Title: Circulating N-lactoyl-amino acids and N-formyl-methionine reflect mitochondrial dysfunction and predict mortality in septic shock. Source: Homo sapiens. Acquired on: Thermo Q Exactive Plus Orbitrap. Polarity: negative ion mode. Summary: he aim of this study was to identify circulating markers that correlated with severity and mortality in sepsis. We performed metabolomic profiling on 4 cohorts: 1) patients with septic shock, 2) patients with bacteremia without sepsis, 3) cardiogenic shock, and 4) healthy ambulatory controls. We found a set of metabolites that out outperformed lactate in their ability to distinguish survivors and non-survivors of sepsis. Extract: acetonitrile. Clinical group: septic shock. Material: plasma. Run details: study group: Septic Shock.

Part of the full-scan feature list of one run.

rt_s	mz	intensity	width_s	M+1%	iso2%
224	75.009	2.1e6	15	-	-
224	221.111	1.9e6	3	-	-
224	123.056	1.9e6	5	-	-
224	275.023	1.8e6	6	-	-
224	79.957	1.8e6	5	-	-
224	214.077	1.7e6	5	-	-
224	255.233	1.7e6	24	17	-
224	217.096	1.5e6	5	-	-
224	231.992	1.4e6	6	-	-
224	151.026	1.4e6	11	-	-
224	255.160	1.3e6	7	18	-
224	145.014	1.3e6	6	-	-
224	357.083	1.3e6	8	18	-
224	277.002	1.3e6	8	-	-
224	147.066	1.2e6	5	-	-
225	101.025	4.8e7	5	5	1
225	195.033	4.0e6	7	-	-
225	129.019	3.4e6	7	6	-
225	253.083	3.3e6	6	12	6
225	115.040	2.6e6	7	-	-
225	234.081	2.0e6	6	-	-
225	180.034	1.9e6	6	-	-
225	187.061	1.4e6	11	-	-
225	142.051	1.3e6	8	-	-
226	128.047	3.1e6	7	-	-
227	194.046	6.6e7	6	8	-
227	274.003	5.4e7	6	10	5
227	345.156	5.3e7	7	18	2
227	230.997	1.3e7	6	8	4
227	225.024	4.3e6	6	-	-
227	100.004	3.9e6	6	-	-
227	381.132	3.8e6	6	15	30
227	233.084	2.1e6	6	-	-
227	93.035	2.0e6	5	-	-
227	230.023	2.0e6	5	-	-
227	253.145	1.8e6	9	15	-
227	305.055	1.7e6	7	12	31
227	150.056	1.6e6	6	-	-
228	216.981	1.9e7	5	8	4
228	232.976	1.2e7	5	7	4
228	92.928	7.1e6	12	-	-
228	217.108	3.8e6	6	9	-
228	267.045	1.9e6	12	11	-
228	296.114	1.4e6	5	-	-
228	251.095	1.4e6	7	-	-
230	94.925	4.8e6	13	-	-
231	195.052	4.0e7	6	8	1
231	336.073	7.0e6	5	18	-
231	134.895	6.9e6	9	-	-
231	136.892	2.2e6	9	-	-
231	193.035	1.8e6	5	-	-
231	181.072	1.7e6	7	6	-
231	175.025	1.6e6	11	8	-
231	121.051	1.2e6	8	-	-
232	246.992	3.1e7	6	8	5
232	298.043	1.1e7	6	10	-
232	307.119	5.1e6	6	17	2
232	159.103	1.7e6	6	8	-
232	343.067	1.3e6	14	15	-
232	101.061	1.1e6	18	-	-
233	201.054	5.8e6	9	7	35
234	133.051	4.2e6	7	5	-
234	117.056	2.9e6	6	5	-
235	170.119	2.6e7	7	10	-
235	262.987	2.3e6	7	8	-
235	261.088	2.3e6	13	-	-
235	82.954	1.4e6	17	-	-
235	225.063	1.2e6	7	10	-
238	99.045	1.8e6	6	6	-
239	141.017	3.9e6	19	4	-
239	232.976	3.4e6	6	7	-
240	230.997	4.3e6	6	8	4
240	300.040	3.9e6	7	9	4
240	373.114	1.4e6	7	16	-
243	188.056	4.3e6	6	6	-
243	443.156	1.3e6	6	23	-
244	349.017	9.3e6	6	12	8
244	203.083	8.8e6	6	12	-
245	216.981	3.4e7	6	7	5
245	137.024	9.5e6	6	8	-
245	277.074	2.4e6	9	15	-
245	93.035	1.3e6	6	-	-
246	103.040	4.3e7	3	-	-
246	187.042	3.3e7	7	6	1
247	89.025	6.4e8	7	3	1
247	92.035	3.7e8	7	0	1
247	164.072	3.9e7	8	10	-
247	190.052	3.3e7	7	3	1
247	193.062	8.3e6	7	-	-
247	186.046	8.0e6	7	9	26
247	189.056	7.8e6	7	6	15
247	215.033	6.3e6	11	7	29
247	261.007	2.5e6	6	11	4
247	87.009	2.4e6	8	-	-
247	192.066	2.2e6	7	-	-
247	179.056	1.4e6	7	-	-
247	204.048	1.4e6	7	8	-
247	280.084	1.3e6	9	-	-
247	201.038	1.3e6	7	-	-
247	90.019	1.1e6	8	-	-
248	105.047	1.3e7	3	-	-
248	279.099	4.5e6	6	16	-
248	391.028	3.6e6	6	17	7
248	197.808	3.1e6	6	-	-
248	160.040	1.5e6	8	-	-
248	103.075	1.2e6	5	-	-
248	221.012	1.2e6	7	-	-
250	201.058	1.9e7	7	7	6
250	104.044	1.3e7	7	10	-
250	204.068	9.5e6	7	4	5
250	200.061	4.5e6	8	8	28
250	203.071	2.3e6	8	-	-
250	195.811	2.2e6	5	-	-
250	103.044	2.1e6	5	12	61
250	103.043	1.3e6	7	-	-
250	224.022	1.3e6	7	-	-
250	199.805	1.3e6	8	-	-
250	204.030	1.2e6	6	11	-
251	215.073	3.3e6	7	9	10
253	287.058	1.7e6	6	11	-
253	280.071	1.6e6	7	9	33
254	189.041	5.8e7	6	8	1
254	116.072	2.1e6	5	-	-
254	129.019	1.2e6	6	8	-
255	130.087	7.5e7	7	0	-
255	131.091	5.0e6	7	2	-
255	73.030	1.5e6	7	-	-
257	88.041	2.0e6	6	-	-
257	269.055	1.8e6	7	8	30
257	304.123	1.5e6	7	14	5
257	135.068	1.2e6	6	-	-
258	130.051	6.6e6	6	5	-
258	134.895	2.1e6	23	-	-
259	243.062	2.4e7	7	10	1
259	356.099	3.7e6	6	16	3
259	153.031	1.3e6	7	5	-
260	372.076	2.3e6	6	16	4
261	103.040	1.4e7	11	-	-
261	218.104	1.0e7	6	10	1
261	183.016	8.4e6	8	5	-
261	149.045	3.0e6	7	-	-
261	254.080	1.2e6	6	-	-
263	312.109	4.0e6	6	15	-
264	244.094	2.8e6	7	9	-
264	154.062	1.3e6	7	7	15
265	119.035	1.8e7	7	4	1
265	149.046	1.1e7	7	6	1
265	216.088	7.7e6	6	10	1
265	144.030	1.7e6	6	4	-
266	130.087	3.9e7	7	7	-
267	346.089	2.0e6	6	13	-
269	181.037	6.3e6	10	7	-
269	197.808	2.8e6	8	-	-
269	190.052	1.9e6	5	-	-
269	187.042	1.7e6	7	-	-
270	160.062	1.6e7	6	6	1
271	151.061	9.0e6	6	6	1
271	133.051	6.0e6	6	5	-
271	187.038	3.7e6	7	6	33
271	256.060	3.0e6	8	10	33
271	260.024	1.8e6	8	-	-
271	311.116	1.5e6	5	12	-
272	144.067	1.4e7	6	7	1
272	116.035	2.8e6	7	5	-
272	165.077	1.3e6	6	7	-
272	130.051	1.2e6	7	5	-
273	148.044	3.6e6	7	-	-
273	75.009	2.1e6	7	-	-
275	258.075	6.8e6	6	8	32
275	194.046	3.3e6	11	10	-
275	222.098	1.7e6	7	6	-
276	144.030	4.1e6	8	5	-
276	126.020	2.3e6	8	6	-
277	191.108	6.2e6	6	13	-
277	147.066	2.8e6	6	7	-
277	235.098	1.4e6	6	14	-
278	163.061	1.0e7	12	6	-
278	151.007	6.7e6	9	4	4
278	171.041	3.3e6	6	6	1
278	394.029	2.9e6	7	15	8
278	350.039	2.0e6	7	13	9
278	239.025	1.3e6	7	8	5
278	454.050	1.3e6	7	18	8
279	176.093	1.3e6	6	8	-
282	209.057	2.2e7	11	10	1
282	245.034	3.1e6	6	10	33
282	177.041	1.8e6	8	-	-
283	215.033	3.3e6	12	6	32
283	367.105	1.9e6	9	13	3
285	356.099	5.5e6	7	17	2
285	327.066	1.2e6	7	-	-
286	182.032	4.1e7	7	5	1
286	180.067	1.3e7	6	9	-
286	139.026	5.4e6	7	5	-
288	165.005	8.6e6	7	6	1
288	509.127	1.3e6	6	21	-
290	675.166	1.9e6	7	31	8
290	463.136	1.2e6	6	22	-
291	326.089	1.3e8	7	15	2
291	653.185	2.9e7	7	31	8
291	199.969	5.2e6	7	3	8
291	150.056	3.5e6	7	8	-
291	72.579	1.6e6	5	-	-
292	116.072	4.2e7	7	5	-
293	128.035	5.2e7	6	6	1
293	451.103	9.5e6	7	18	3
293	146.046	6.7e6	8	6	-
293	191.108	5.4e6	8	12	-
293	235.098	1.2e6	8	15	-
295	271.004	1.8e6	8	-	-
295	249.022	1.6e6	6	-	-
297	158.046	1.7e6	8	6	-
300	169.062	7.8e6	8	8	-
300	261.029	3.2e6	8	6	-
300	193.018	2.2e6	13	-	-
300	413.146	2.0e6	8	20	-
300	349.125	1.2e6	6	13	-
302	114.056	2.0e7	6	6	-
302	105.019	8.7e6	7	4	-
302	141.017	7.8e6	40	5	-
302	71.014	6.8e6	3	-	-
302	118.041	3.4e6	3	-	-
302	308.099	2.8e6	9	12	-
302	284.078	2.5e6	7	27	-
302	160.062	1.7e6	7	7	-
302	180.034	1.3e6	6	-	-
302	243.124	1.2e6	7	12	-
303	179.056	8.4e7	5	-	-
303	124.007	4.4e7	6	2	5
303	113.024	3.0e7	5	-	-
303	149.045	1.9e7	6	-	-
303	177.041	9.2e6	13	7	-
303	175.072	8.7e6	6	7	3
303	287.052	5.6e6	7	10	-
303	87.009	5.5e6	5	-	-
303	294.120	4.1e6	6	13	-
303	210.089	3.8e6	5	11	-
303	132.067	3.6e6	6	-	-
303	306.087	3.4e6	7	-	-
303	296.135	2.8e6	6	-	-
303	187.072	2.8e6	5	-	-
303	111.020	2.6e6	7	-	-
303	351.141	2.5e6	7	14	-
303	310.115	2.4e6	7	13	-
303	173.093	1.8e6	7	-	-
303	236.060	1.4e6	6	-	-
303	300.140	1.4e6	6	-	-
303	371.136	1.3e6	8	12	-
304	89.025	4.7e7	3	-	-
304	105.038	6.8e6	5	-	-
304	176.039	5.2e6	6	-	-
304	356.102	3.3e6	5	20	-
304	358.118	2.7e6	5	-	-
304	114.020	2.5e6	7	-	-
304	359.099	2.2e6	6	18	-
304	171.078	2.1e6	7	-	-
304	199.098	1.9e6	7	11	-
304	353.157	1.9e6	6	-	-
304	133.050	1.5e6	3	-	-
304	228.099	1.5e6	6	-	-
305	181.072	4.2e8	7	7	1
305	215.033	1.3e8	15	6	32
305	217.048	1.2e8	7	6	33
305	221.053	4.5e7	15	-	-
305	223.050	1.5e7	15	-	-
305	241.093	7.4e6	7	11	-
305	85.030	5.9e6	6	-	-
305	369.121	4.6e6	10	15	3
305	394.135	3.4e6	9	15	-
305	375.141	1.8e6	9	-	-
305	259.013	1.6e6	7	-	-
305	253.101	1.5e6	5	31	-
305	508.167	1.5e6	7	26	-
305	361.135	1.3e6	7	-	-
305	506.151	1.2e6	12	31	-
306	132.030	4.9e7	6	4	1
306	74.024	1.2e7	6	-	-
306	131.035	9.2e6	6	3	21
306	191.056	8.6e6	7	8	-
306	114.020	6.6e6	5	-	-
306	133.051	4.1e6	3	-	-
306	507.208	2.9e6	5	28	-
306	314.110	1.6e6	6	-	-
306	299.099	1.5e6	5	-	-
306	368.125	1.5e6	9	-	-
306	312.094	1.2e6	7	-	-
307	71.014	3.2e7	7	-	-
307	123.048	8.8e6	8	-	-
307	319.115	8.3e6	6	15	17
307	139.051	5.4e6	6	7	-
307	321.130	3.9e6	5	-	-
307	325.135	2.5e6	6	-	-
307	196.073	2.4e6	6	-	-
307	249.062	2.3e6	6	-	-
307	317.109	2.0e6	6	26	-
307	216.099	1.8e6	6	-	-
307	331.125	1.6e6	6	-	-
307	329.109	1.4e6	9	-	-
309	149.046	1.4e8	8	5	1
309	89.025	8.6e7	7	3	1
309	101.025	4.0e7	8	4	1
309	163.061	2.5e7	8	7	-
309	270.062	7.0e6	6	17	-
309	75.009	4.8e6	5	-	-
309	175.025	3.4e6	7	-	-
309	446.203	3.1e6	7	25	-
309	83.014	1.8e6	8	-	-
309	433.112	1.4e6	8	28	-
309	342.123	1.4e6	8	-	-
309	452.223	1.2e6	7	-	-
310	135.030	3.8e8	9	4	1
310	411.130	2.0e7	7	22	2
310	197.082	1.0e7	6	7	-
310	245.097	7.8e6	12	-	-
310	222.062	7.0e6	12	7	-
310	155.046	6.0e6	10	10	-
310	202.120	4.7e6	7	14	-
310	315.093	4.3e6	9	12	-
310	173.057	3.4e6	8	6	-
310	228.082	2.8e6	12	-	-
310	117.019	2.1e6	7	-	-
310	310.097	1.2e6	6	-	-
310	405.177	1.2e6	7	20	-
310	225.062	1.1e6	10	-	-
311	179.056	1.7e8	12	7	-
311	185.076	5.8e7	12	0	1
311	113.024	5.7e7	9	6	1
311	161.046	4.2e7	12	8	1
311	119.035	3.6e7	12	5	1
311	245.078	3.3e7	6	10	1
311	92.035	3.3e7	10	-	-
311	143.035	2.7e7	12	6	1
311	239.077	2.2e7	12	8	2
311	118.041	2.0e7	12	-	-
311	74.024	1.7e7	6	-	-
311	105.038	1.4e7	9	-	-
311	167.066	1.4e7	12	-	-
311	131.035	1.3e7	6	5	-
311	87.009	1.2e7	10	4	-
311	85.030	8.4e6	6	5	9
311	359.120	6.4e6	10	12	3
311	72.993	5.2e6	13	4	18
311	95.014	4.6e6	12	6	-
311	136.052	4.1e6	12	-	-
311	365.140	3.9e6	9	4	-
311	184.073	3.7e6	12	-	-
311	90.019	3.2e6	13	-	-
311	125.024	2.8e6	10	7	-
311	154.062	2.4e6	10	-	-
311	368.049	1.6e6	6	-	-
311	431.161	1.6e6	6	-	-
311	72.017	1.5e6	12	-	-
311	73.030	1.5e6	15	-	-
311	100.031	1.5e6	8	-	-
311	99.009	1.4e6	7	-	-
312	373.125	5.8e6	10	8	10
312	425.141	4.4e6	6	19	-
312	221.067	2.5e6	10	8	-
312	366.109	2.5e6	12	-	-
312	135.035	2.3e6	9	-	-
312	253.057	1.5e6	13	-	-
313	367.105	9.2e6	12	15	2
313	137.034	4.2e6	7	6	-
313	372.130	1.4e6	9	-	-
314	102.056	1.8e6	7	-	-
314	265.093	1.3e6	7	-	-
315	319.067	6.3e6	6	13	-
315	267.110	4.3e6	6	13	-
315	278.125	2.5e6	6	9	-
315	287.089	2.2e6	7	12	-
315	278.070	2.0e6	6	12	-
317	167.021	1.3e8	6	6	1
317	182.032	1.2e7	6	5	-
317	166.013	5.7e6	6	-	-
317	315.042	2.2e6	11	11	-
317	154.966	1.9e6	5	-	-
317	168.018	1.8e6	6	-	-
317	256.991	1.6e6	7	-	-
317	139.026	1.4e6	6	-	-
318	335.050	3.3e7	5	10	-
318	89.025	1.0e7	8	-	-
318	165.005	4.0e6	6	4	4
318	211.028	3.0e6	8	7	6
318	209.067	2.8e6	6	10	-
318	357.032	2.2e6	5	11	-
318	303.058	2.1e6	6	10	-
318	183.016	2.1e6	6	-	-
318	347.085	2.0e6	5	-	-
319	165.040	2.5e7	7	6	1
319	323.079	6.1e6	7	10	-
319	279.053	2.4e6	5	-	-
319	144.030	2.1e6	6	-	-
319	333.069	1.7e6	5	-	-
319	329.099	1.5e6	8	-	-
319	322.083	1.4e6	7	-	-
319	353.090	1.3e6	5	-	-
320	325.095	2.1e6	6	10	4
321	293.069	1.6e6	4	-	-
321	337.095	1.4e6	4	-	-
323	149.046	4.9e7	5	6	1
